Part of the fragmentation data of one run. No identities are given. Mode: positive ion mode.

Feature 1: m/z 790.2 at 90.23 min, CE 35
Strong, over 50% at m/z 281.1 504.7 430.9 267.0 355.0.
Medium, 15 to 50% at m/z 447.0 773.4 371.0 298.5 282.2.

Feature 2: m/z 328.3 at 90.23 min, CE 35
Strong, over 50% at m/z 310.2.
Weak, up to 15% at m/z 282.1 250.3 228.1 292.2 214.1 297.2.

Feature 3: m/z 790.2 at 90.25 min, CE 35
Strong, over 50% at m/z 281.1 429.1 371.0 355.2 341.0.
Medium, 15 to 50% at m/z 267.0 502.9 445.0 324.9 740.5.

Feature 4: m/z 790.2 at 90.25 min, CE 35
Strong, over 50% at m/z 281.1 355.1.
Medium, 15 to 50% at m/z 429.0 444.9 371.2 372.1 446.0 503.9 502.7 342.0.

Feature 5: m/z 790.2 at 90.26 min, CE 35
Strong, over 50% at m/z 281.0.
Medium, 15 to 50% at m/z 430.8 283.1 282.1 372.1 371.0 357.2 504.9 373.1 355.1.

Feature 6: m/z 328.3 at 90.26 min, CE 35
Strong, over 50% at m/z 310.2.
Weak, up to 15% at m/z 282.3 250.2 292.2 228.1 129.0 327.9 214.1 297.1 279.2.

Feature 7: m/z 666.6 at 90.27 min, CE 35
Strong, over 50% at m/z 649.4.
Medium, 15 to 50% at m/z 481.2 637.7.
Weak, up to 15% at m/z 607.6 479.4 253.3 593.4 420.7 295.1 403.0.

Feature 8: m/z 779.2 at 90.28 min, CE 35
Strong, over 50% at m/z 743.6 282.1.
Medium, 15 to 50% at m/z 505.0 506.0 430.9 284.2 283.1 431.8 429.1 503.8.

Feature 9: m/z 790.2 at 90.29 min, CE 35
Strong, over 50% at m/z 281.1 429.0 502.8 355.2 371.0.
Medium, 15 to 50% at m/z 341.1 444.9 267.0 325.0 297.0.

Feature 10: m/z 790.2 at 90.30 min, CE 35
Strong, over 50% at m/z 281.0 370.9.
Medium, 15 to 50% at m/z 429.9 429.0 282.1 503.0 445.0 341.1 356.0 298.2.

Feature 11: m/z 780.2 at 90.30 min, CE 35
Strong, over 50% at m/z 744.6.
Medium, 15 to 50% at m/z 283.0 505.1 372.8 342.9 324.9 281.1 428.8 478.5 352.9.

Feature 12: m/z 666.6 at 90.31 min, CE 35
Strong, over 50% at m/z 649.3.
Medium, 15 to 50% at m/z 621.3 630.7 569.4.
Weak, up to 15% at m/z 371.3 637.9 639.6 253.1 562.6 361.2.

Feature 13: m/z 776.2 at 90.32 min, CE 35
Strong, over 50% at m/z 740.6 281.0 502.8.
Medium, 15 to 50% at m/z 429.0 370.9 341.1 355.1 444.9 518.9 739.7.

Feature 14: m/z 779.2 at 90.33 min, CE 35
Strong, over 50% at m/z 743.6 505.9.
Medium, 15 to 50% at m/z 281.1 504.8 283.1 431.0 281.9 373.0 284.0 503.7.

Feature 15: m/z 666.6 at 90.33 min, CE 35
Strong, over 50% at m/z 649.5 650.3 625.3.
Medium, 15 to 50% at m/z 519.4 289.0 311.4 614.9 521.3 371.3 319.2.

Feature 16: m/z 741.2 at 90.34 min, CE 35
Strong, over 50% at m/z 724.5 725.3.
Medium, 15 to 50% at m/z 720.9 622.2 485.2 706.8 693.4 597.8 342.9 653.3.

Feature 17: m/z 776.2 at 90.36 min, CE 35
Strong, over 50% at m/z 740.6 281.1 503.0.
Medium, 15 to 50% at m/z 429.0 355.1 370.9 739.8 341.1 444.9.
Weak, up to 15% at m/z 267.0.

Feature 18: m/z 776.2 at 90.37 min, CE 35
Strong, over 50% at m/z 281.0 505.1 504.1 742.6 282.1 502.9 283.1 741.6 428.9 373.0.

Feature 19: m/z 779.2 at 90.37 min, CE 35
Strong, over 50% at m/z 505.5 743.5 357.1 281.1 282.2.
Medium, 15 to 50% at m/z 506.2 504.2 447.0 283.1 430.9.

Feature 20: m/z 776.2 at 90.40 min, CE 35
Strong, over 50% at m/z 740.5 281.1.
Medium, 15 to 50% at m/z 502.9 429.1 371.0 355.0 341.1 445.1.
Weak, up to 15% at m/z 519.0 267.0.

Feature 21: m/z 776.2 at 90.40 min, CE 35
Strong, over 50% at m/z 742.6 281.0 741.5 504.7 283.1.
Medium, 15 to 50% at m/z 282.1 431.0 370.9 355.1 503.9.

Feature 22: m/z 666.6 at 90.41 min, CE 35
Strong, over 50% at m/z 648.4 649.4 619.8 610.4.
Medium, 15 to 50% at m/z 617.3 625.7 606.0 434.5 478.2 643.3.

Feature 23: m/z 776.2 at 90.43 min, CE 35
Strong, over 50% at m/z 742.7 281.0 504.9 741.6.
Medium, 15 to 50% at m/z 283.1 504.1 503.1 282.0 372.1 370.9.

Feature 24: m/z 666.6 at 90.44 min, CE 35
Strong, over 50% at m/z 648.6.
Medium, 15 to 50% at m/z 649.9 610.1 422.4.
Weak, up to 15% at m/z 377.3 474.2 621.2 384.1 368.3 606.5.

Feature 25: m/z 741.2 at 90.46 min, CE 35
Strong, over 50% at m/z 723.9 681.4 454.4.
Medium, 15 to 50% at m/z 469.7 397.0 431.1 709.9 705.6 721.0 667.3.

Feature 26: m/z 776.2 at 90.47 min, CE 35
Strong, over 50% at m/z 740.8 281.0 741.7.
Medium, 15 to 50% at m/z 503.1 428.9 504.1 444.9 355.0 370.9 372.0.

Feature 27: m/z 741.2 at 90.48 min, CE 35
Strong, over 50% at m/z 722.5 723.4 681.2.
Medium, 15 to 50% at m/z 696.0 456.9 694.2 387.1 612.1 535.6 712.6.

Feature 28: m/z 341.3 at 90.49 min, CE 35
Strong, over 50% at m/z 323.2.
Weak, up to 15% at m/z 187.0 135.0 305.2 247.2 121.0 173.0.

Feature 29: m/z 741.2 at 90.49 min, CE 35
Strong, over 50% at m/z 724.4.
Medium, 15 to 50% at m/z 723.3 682.7 717.9 629.1 323.1 683.7 379.3 696.1 397.6.

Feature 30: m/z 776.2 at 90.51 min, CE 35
Strong, over 50% at m/z 741.6 740.5.
Medium, 15 to 50% at m/z 281.1 502.9 503.9 355.1 282.1 446.1 370.9 429.0.

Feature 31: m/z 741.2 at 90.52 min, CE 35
Strong, over 50% at m/z 722.3 694.6 723.6 397.3 681.6 370.9.
Medium, 15 to 50% at m/z 709.6 632.7 676.0 639.7.

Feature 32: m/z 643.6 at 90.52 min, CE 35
Strong, over 50% at m/z 335.3 336.4.
Medium, 15 to 50% at m/z 643.4 625.4 607.1 572.1 586.5 608.6.
Weak, up to 15% at m/z 525.4 222.6.

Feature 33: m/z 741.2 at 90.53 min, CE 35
Strong, over 50% at m/z 724.3 695.9 723.3.
Medium, 15 to 50% at m/z 445.2 437.5 500.4 449.2 596.1 283.4 651.2.

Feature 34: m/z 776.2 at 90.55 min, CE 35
Strong, over 50% at m/z 741.6 740.6 281.0.
Medium, 15 to 50% at m/z 502.8 429.0 371.0 282.0 430.1 504.0.
Weak, up to 15% at m/z 446.1.

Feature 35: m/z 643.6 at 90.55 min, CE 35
Strong, over 50% at m/z 335.4 625.3.
Medium, 15 to 50% at m/z 336.4 643.6 503.5.
Weak, up to 15% at m/z 597.1 611.5 431.1 308.3 548.7.

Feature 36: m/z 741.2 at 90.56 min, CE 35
Strong, over 50% at m/z 722.5 720.4 309.5.
Medium, 15 to 50% at m/z 547.2 695.6 429.1 699.1 488.2 647.7 471.5.

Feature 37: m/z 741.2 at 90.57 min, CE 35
Strong, over 50% at m/z 724.5.
Medium, 15 to 50% at m/z 725.7 706.3 373.4 446.0 259.1 375.2 477.4 654.5 645.7.

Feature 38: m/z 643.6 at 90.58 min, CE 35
Strong, over 50% at m/z 335.4.
Medium, 15 to 50% at m/z 336.4 643.7 597.8.
Weak, up to 15% at m/z 607.0 625.2 308.2 371.1 285.1 319.5.

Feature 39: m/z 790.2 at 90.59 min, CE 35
Strong, over 50% at m/z 281.1 283.0 503.0.
Medium, 15 to 50% at m/z 266.9 373.0 505.1 445.8 357.2 431.3 341.1.

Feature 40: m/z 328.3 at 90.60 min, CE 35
Strong, over 50% at m/z 310.2.
Weak, up to 15% at m/z 282.3 250.2 292.2 297.1 228.1 128.9 214.1.

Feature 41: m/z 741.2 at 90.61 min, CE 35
Strong, over 50% at m/z 724.9.
Medium, 15 to 50% at m/z 724.0 482.0 679.2 707.4 545.1 509.8 315.3 307.2 502.4.

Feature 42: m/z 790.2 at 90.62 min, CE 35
Strong, over 50% at m/z 281.0 503.0 370.9.
Medium, 15 to 50% at m/z 341.0 444.9 428.9 355.0 267.0 325.0.
Weak, up to 15% at m/z 297.0.

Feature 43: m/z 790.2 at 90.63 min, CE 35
Strong, over 50% at m/z 281.0 282.1 372.0.
Medium, 15 to 50% at m/z 429.0 370.9 430.0 445.0 504.0 503.1 355.0.

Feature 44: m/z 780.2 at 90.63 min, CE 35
Strong, over 50% at m/z 504.9 283.1 506.1 744.3 520.7 343.3 431.2 761.4 281.0 282.2.

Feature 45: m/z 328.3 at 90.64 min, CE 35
Strong, over 50% at m/z 310.2.
Weak, up to 15% at m/z 282.2 250.2 228.1 214.2 292.1 249.4 297.2 142.8 328.0.

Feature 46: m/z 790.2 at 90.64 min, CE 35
Strong, over 50% at m/z 281.0 283.0 282.1 505.1 371.0 355.1 343.0 372.1 357.1 267.0.

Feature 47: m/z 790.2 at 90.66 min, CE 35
Strong, over 50% at m/z 281.1 502.8 370.9.
Medium, 15 to 50% at m/z 428.9 355.1 341.0 444.9 267.0.
Weak, up to 15% at m/z 325.1 296.9.

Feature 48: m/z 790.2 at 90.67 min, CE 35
Strong, over 50% at m/z 281.1 282.1 503.9 502.9 429.9 355.0 445.0.
Medium, 15 to 50% at m/z 370.8 356.0 429.0.

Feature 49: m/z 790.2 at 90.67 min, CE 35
Strong, over 50% at m/z 281.0 504.9 283.1 430.1 355.1 431.1 341.0.
Medium, 15 to 50% at m/z 373.0 371.1 446.8.

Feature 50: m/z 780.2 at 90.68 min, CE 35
Strong, over 50% at m/z 744.8 280.9.
Medium, 15 to 50% at m/z 506.9 744.0 432.4 283.2 431.1 282.1 269.0 343.0.

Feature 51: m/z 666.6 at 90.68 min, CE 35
Strong, over 50% at m/z 649.3.
Weak, up to 15% at m/z 592.6 241.5 439.7 593.3 371.1 367.2 417.4 339.7 395.3.

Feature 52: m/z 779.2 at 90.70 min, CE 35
Strong, over 50% at m/z 505.9 743.6 282.0 283.1 281.0 503.9 431.0.
Medium, 15 to 50% at m/z 430.0 357.8 742.7.

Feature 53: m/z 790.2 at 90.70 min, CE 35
Strong, over 50% at m/z 281.1 429.1 370.9 355.1 341.1 502.9.
Medium, 15 to 50% at m/z 445.0.
Weak, up to 15% at m/z 249.0 518.9 266.9.

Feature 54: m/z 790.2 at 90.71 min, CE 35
Strong, over 50% at m/z 281.1 429.2 282.1.
Medium, 15 to 50% at m/z 503.8 355.2 371.0 372.0 444.9 445.9 341.0.

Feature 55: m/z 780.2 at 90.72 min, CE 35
Strong, over 50% at m/z 744.5.
Medium, 15 to 50% at m/z 431.0 504.9 505.9 762.5 359.2 433.1 341.9 281.0 282.2.

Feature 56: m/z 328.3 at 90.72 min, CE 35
Strong, over 50% at m/z 310.2.
Weak, up to 15% at m/z 250.2 282.3 214.1 292.2 228.1.

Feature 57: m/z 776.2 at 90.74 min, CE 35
Strong, over 50% at m/z 740.7 281.1.
Medium, 15 to 50% at m/z 502.8 429.0 739.9 444.9 370.9 341.0 355.0.
Weak, up to 15% at m/z 267.0.

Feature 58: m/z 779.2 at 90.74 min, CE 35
Strong, over 50% at m/z 743.6 281.1.
Medium, 15 to 50% at m/z 432.1 283.1 429.1 505.3 506.1 504.0 431.1 284.1.

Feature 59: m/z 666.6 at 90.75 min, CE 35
Strong, over 50% at m/z 649.4.
Medium, 15 to 50% at m/z 209.8 576.9 621.0.
Weak, up to 15% at m/z 631.1 622.1 492.1 537.3 379.4 478.4.

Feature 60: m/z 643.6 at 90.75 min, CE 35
Strong, over 50% at m/z 626.1.
Medium, 15 to 50% at m/z 336.4 607.9 598.2 626.9 337.4 427.1 609.2 277.2 354.9.

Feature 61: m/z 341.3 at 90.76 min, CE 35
Strong, over 50% at m/z 325.2.
Weak, up to 15% at m/z 307.4 123.0.

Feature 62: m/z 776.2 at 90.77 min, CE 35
Strong, over 50% at m/z 740.7 281.1 502.9.
Medium, 15 to 50% at m/z 739.9 371.0 429.0 341.0 355.0 445.1.
Weak, up to 15% at m/z 518.8.

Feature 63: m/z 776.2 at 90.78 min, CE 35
Strong, over 50% at m/z 281.1 741.8 742.8 282.1 505.0 341.1.
Medium, 15 to 50% at m/z 283.1 504.0 431.0 355.1.

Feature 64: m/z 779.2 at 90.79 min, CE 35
Strong, over 50% at m/z 743.4 282.1.
Medium, 15 to 50% at m/z 506.0 283.1 281.1 505.0 431.3 370.8 432.1 372.0.

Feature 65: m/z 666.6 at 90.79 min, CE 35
Strong, over 50% at m/z 648.4.
Medium, 15 to 50% at m/z 581.3 496.4 629.7 536.5.
Weak, up to 15% at m/z 619.9 621.2 565.0 631.5 457.4.

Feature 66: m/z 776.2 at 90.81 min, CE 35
Strong, over 50% at m/z 740.6 281.1.
Medium, 15 to 50% at m/z 502.8 428.9 444.9 355.1 371.0 341.0.
Weak, up to 15% at m/z 267.1 297.0.

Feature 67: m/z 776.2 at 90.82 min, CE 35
Strong, over 50% at m/z 280.9 742.7 741.6 504.9.
Medium, 15 to 50% at m/z 503.9 431.1 283.0 503.0 355.1 282.1.

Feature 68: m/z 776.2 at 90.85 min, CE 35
Strong, over 50% at m/z 504.0 281.0 741.6 742.5 504.9 283.1 431.1 429.1.
Medium, 15 to 50% at m/z 340.9 370.9.

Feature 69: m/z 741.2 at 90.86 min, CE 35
Strong, over 50% at m/z 724.2 696.2 727.5.
Medium, 15 to 50% at m/z 706.7 435.6 724.9 595.3 723.1 697.5 681.5.

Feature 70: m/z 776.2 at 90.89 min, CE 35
Strong, over 50% at m/z 740.6 741.5 503.1 281.0.
Medium, 15 to 50% at m/z 282.1 370.9 355.1 503.9 445.0 429.0.

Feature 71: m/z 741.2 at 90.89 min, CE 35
Strong, over 50% at m/z 722.9.
Medium, 15 to 50% at m/z 723.6 527.6 667.0.
Weak, up to 15% at m/z 600.3 702.1 567.6 395.2 699.7 401.4.

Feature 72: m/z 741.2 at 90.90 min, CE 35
Strong, over 50% at m/z 723.6 491.2 724.5.
Medium, 15 to 50% at m/z 682.0 722.3 601.9 683.2 650.2 595.4 681.3.

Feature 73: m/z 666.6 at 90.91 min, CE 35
Strong, over 50% at m/z 649.5.
Medium, 15 to 50% at m/z 631.2 617.6 567.5 506.6.
Weak, up to 15% at m/z 415.5 253.2 632.1 401.3 621.3.

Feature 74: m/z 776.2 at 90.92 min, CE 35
Strong, over 50% at m/z 741.5 740.5.
Medium, 15 to 50% at m/z 502.9 281.0 503.9 429.0 371.0 282.1 355.1 519.1.

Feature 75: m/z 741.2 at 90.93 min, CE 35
Strong, over 50% at m/z 722.2.
Medium, 15 to 50% at m/z 723.3 597.3 649.1.
Weak, up to 15% at m/z 475.3 437.1 219.9 557.4 691.0 313.5.

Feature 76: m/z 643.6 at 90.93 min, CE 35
Strong, over 50% at m/z 335.4.
Medium, 15 to 50% at m/z 625.5 336.5 643.7 355.3 337.4.
Weak, up to 15% at m/z 351.3 370.9 590.8 594.3.

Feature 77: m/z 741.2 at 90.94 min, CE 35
Strong, over 50% at m/z 723.7.
Medium, 15 to 50% at m/z 724.5 703.1 644.2 283.2 695.8 696.6 315.2 688.2 519.2.

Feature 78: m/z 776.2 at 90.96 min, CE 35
Strong, over 50% at m/z 741.6.
Medium, 15 to 50% at m/z 281.0 429.0 740.7 740.0 504.0 502.8 370.9 430.1 341.0.

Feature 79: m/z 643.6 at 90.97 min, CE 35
Strong, over 50% at m/z 335.4.
Medium, 15 to 50% at m/z 336.3 625.5 643.5 308.6.
Weak, up to 15% at m/z 520.9 489.4 576.4 265.3 371.9.

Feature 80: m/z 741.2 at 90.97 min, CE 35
Strong, over 50% at m/z 722.6 723.4.
Medium, 15 to 50% at m/z 687.1 600.1 691.5 705.2 280.9 606.6.
Weak, up to 15% at m/z 494.9 351.4.

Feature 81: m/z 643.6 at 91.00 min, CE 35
Strong, over 50% at m/z 335.3.
Medium, 15 to 50% at m/z 336.4 625.0.
Weak, up to 15% at m/z 337.4 598.1 495.0 643.7 625.9 585.6 281.0.

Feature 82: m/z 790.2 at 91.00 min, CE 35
Strong, over 50% at m/z 281.0 266.9 504.8 431.0 283.1 444.8 371.9 429.0 355.1 356.2.

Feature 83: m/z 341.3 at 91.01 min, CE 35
Strong, over 50% at m/z 325.3.
Weak, up to 15% at m/z 307.2 247.3.

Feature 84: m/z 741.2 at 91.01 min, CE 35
Strong, over 50% at m/z 724.5 725.4 541.4.
Medium, 15 to 50% at m/z 683.0 711.1 585.2 681.5 696.2 700.8 377.2.

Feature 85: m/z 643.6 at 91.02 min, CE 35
Strong, over 50% at m/z 626.6 335.3.
Medium, 15 to 50% at m/z 337.6 336.4 327.3 627.4 609.4 598.1 603.2 433.8.

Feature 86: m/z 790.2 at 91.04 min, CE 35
Strong, over 50% at m/z 281.0 447.1 341.0 283.1.
Medium, 15 to 50% at m/z 355.0 502.8 282.0 372.1 372.9 357.0.

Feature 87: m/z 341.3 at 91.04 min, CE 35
Strong, over 50% at m/z 325.3.
Weak, up to 15% at m/z 307.3 301.1.

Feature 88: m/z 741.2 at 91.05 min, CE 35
Strong, over 50% at m/z 697.0 724.5 446.4 613.5.
Medium, 15 to 50% at m/z 243.0 469.2 497.4 357.0 416.2 726.2.

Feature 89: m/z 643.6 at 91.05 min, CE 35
Strong, over 50% at m/z 626.4 627.3 336.5.
Medium, 15 to 50% at m/z 613.2 335.3 603.2 599.4 309.1 595.2 411.2.

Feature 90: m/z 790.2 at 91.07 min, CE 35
Strong, over 50% at m/z 281.0 502.9.
Medium, 15 to 50% at m/z 429.0 370.9 445.0 341.1 355.2 267.0.
Weak, up to 15% at m/z 325.0 327.2.

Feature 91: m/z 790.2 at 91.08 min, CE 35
Strong, over 50% at m/z 281.1 282.0.
Medium, 15 to 50% at m/z 430.1 503.8 502.9 371.0 429.0 342.0 355.1 249.0.

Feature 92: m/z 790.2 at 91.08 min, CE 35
Strong, over 50% at m/z 281.1 283.1.
Medium, 15 to 50% at m/z 370.8 505.0 446.0 265.2 373.0 340.9 357.1 431.0.

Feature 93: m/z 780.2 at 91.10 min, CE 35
Strong, over 50% at m/z 744.7 282.1 283.1 744.0 343.0.
Medium, 15 to 50% at m/z 507.1 506.0 430.3 733.4 433.1.

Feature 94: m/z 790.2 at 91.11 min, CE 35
Strong, over 50% at m/z 281.1 371.0 429.1.
Medium, 15 to 50% at m/z 502.9 355.1 341.0 444.9 249.0 267.1.
Weak, up to 15% at m/z 325.1.

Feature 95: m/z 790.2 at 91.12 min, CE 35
Strong, over 50% at m/z 281.1 340.9 371.0.
Medium, 15 to 50% at m/z 429.2 504.0 355.1 267.0 372.0 282.0 430.1.

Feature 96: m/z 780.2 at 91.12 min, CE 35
Strong, over 50% at m/z 744.4 283.0 282.1 505.0.
Medium, 15 to 50% at m/z 761.5 743.2 506.1 447.2 372.6 373.9.

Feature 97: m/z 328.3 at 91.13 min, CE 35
Strong, over 50% at m/z 310.2.
Weak, up to 15% at m/z 282.2 228.2 250.2 214.1 279.0 328.0 129.9 292.3.

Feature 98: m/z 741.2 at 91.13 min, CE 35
Strong, over 50% at m/z 724.4 725.5.
Medium, 15 to 50% at m/z 696.8 247.3 527.7 481.4 353.3 685.5 265.0 609.4.

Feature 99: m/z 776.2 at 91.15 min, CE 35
Strong, over 50% at m/z 740.7 281.1 502.9 740.1 429.0.
Medium, 15 to 50% at m/z 355.1 370.9 444.9 341.0.
Weak, up to 15% at m/z 266.9.

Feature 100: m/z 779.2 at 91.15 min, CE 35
Strong, over 50% at m/z 506.0 743.5 283.2.
Medium, 15 to 50% at m/z 760.4 281.0 430.9 282.0 429.0 504.1 505.0.

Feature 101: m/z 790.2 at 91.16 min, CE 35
Strong, over 50% at m/z 281.1 371.0 355.0 428.9 444.9.
Medium, 15 to 50% at m/z 503.0 341.0 267.0 325.1.
Weak, up to 15% at m/z 298.7.

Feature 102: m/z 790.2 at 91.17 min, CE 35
Strong, over 50% at m/z 281.0.
Medium, 15 to 50% at m/z 342.1 429.3 370.9 356.1 282.1 341.0 372.0 266.8 504.0.

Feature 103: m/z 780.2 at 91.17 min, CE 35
Strong, over 50% at m/z 744.5 283.1 505.0 430.9 743.1.
Medium, 15 to 50% at m/z 506.8 449.1 375.1 521.8 374.0.

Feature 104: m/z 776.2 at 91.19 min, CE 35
Strong, over 50% at m/z 740.6 281.1 502.9.
Medium, 15 to 50% at m/z 429.0 371.0 355.1 445.0 341.0.
Weak, up to 15% at m/z 519.0 739.7.

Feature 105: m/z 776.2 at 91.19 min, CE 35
Strong, over 50% at m/z 742.5 281.0 504.0 741.6 283.1.
Medium, 15 to 50% at m/z 371.0 505.0 282.1 431.0 503.0.

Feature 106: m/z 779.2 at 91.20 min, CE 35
Strong, over 50% at m/z 505.9 743.6 742.8 504.9 283.1 284.2 504.1.
Medium, 15 to 50% at m/z 282.1 430.3 760.2.

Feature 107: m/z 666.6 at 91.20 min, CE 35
Strong, over 50% at m/z 648.6.
Medium, 15 to 50% at m/z 607.1 649.7 620.2 311.4 501.4 584.7 381.5 416.9 324.1.

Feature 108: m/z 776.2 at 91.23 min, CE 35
Strong, over 50% at m/z 740.7 281.1 503.0.
Medium, 15 to 50% at m/z 740.1 429.1 371.1 445.1 355.0 341.1 267.0.

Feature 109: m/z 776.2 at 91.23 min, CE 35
Strong, over 50% at m/z 742.7 281.0 741.6 503.9 503.0 504.9.
Medium, 15 to 50% at m/z 282.0 283.1 430.0 429.1.

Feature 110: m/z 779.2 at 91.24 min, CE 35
Strong, over 50% at m/z 281.1 743.9 505.8 283.1 504.2 282.0.
Medium, 15 to 50% at m/z 505.1 371.0 432.0 743.2.

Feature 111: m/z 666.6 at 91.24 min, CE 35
Strong, over 50% at m/z 648.3.
Medium, 15 to 50% at m/z 649.3 609.5 630.0 578.8 311.3 593.6.
Weak, up to 15% at m/z 666.7 598.6 254.7.

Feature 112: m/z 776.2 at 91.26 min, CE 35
Strong, over 50% at m/z 742.5 281.1 505.0 504.0 741.5 283.1 502.9.
Medium, 15 to 50% at m/z 431.1 371.0 282.1.

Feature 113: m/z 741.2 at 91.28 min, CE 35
Strong, over 50% at m/z 723.5.
Medium, 15 to 50% at m/z 724.3 397.4 556.7 429.4 696.5 503.0 361.4 528.2 475.6.

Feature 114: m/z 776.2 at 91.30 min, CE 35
Strong, over 50% at m/z 741.6 740.7 281.1 502.9.
Medium, 15 to 50% at m/z 428.9 282.0 503.9 445.0 355.1 371.0.

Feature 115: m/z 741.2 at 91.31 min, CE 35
Strong, over 50% at m/z 723.4 722.5.
Medium, 15 to 50% at m/z 705.1 695.6 712.4 699.8 381.2 475.4 673.6 429.8.

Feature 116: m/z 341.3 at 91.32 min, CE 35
Strong, over 50% at m/z 323.2.
Weak, up to 15% at m/z 305.1 173.0 247.2 187.0 121.0 143.0 295.3.

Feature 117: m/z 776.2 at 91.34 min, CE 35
Strong, over 50% at m/z 740.6 741.7 281.1 502.9.
Medium, 15 to 50% at m/z 429.1 371.0 282.1 504.0 445.0 430.1.

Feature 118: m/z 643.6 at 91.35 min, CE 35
Strong, over 50% at m/z 335.4 336.5.
Medium, 15 to 50% at m/z 626.0 625.3 643.6.
Weak, up to 15% at m/z 597.8 363.3 467.3 250.4 375.4.

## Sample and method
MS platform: LTQ-FT (Thermo Fisher Scientific)
Run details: blank injection
Data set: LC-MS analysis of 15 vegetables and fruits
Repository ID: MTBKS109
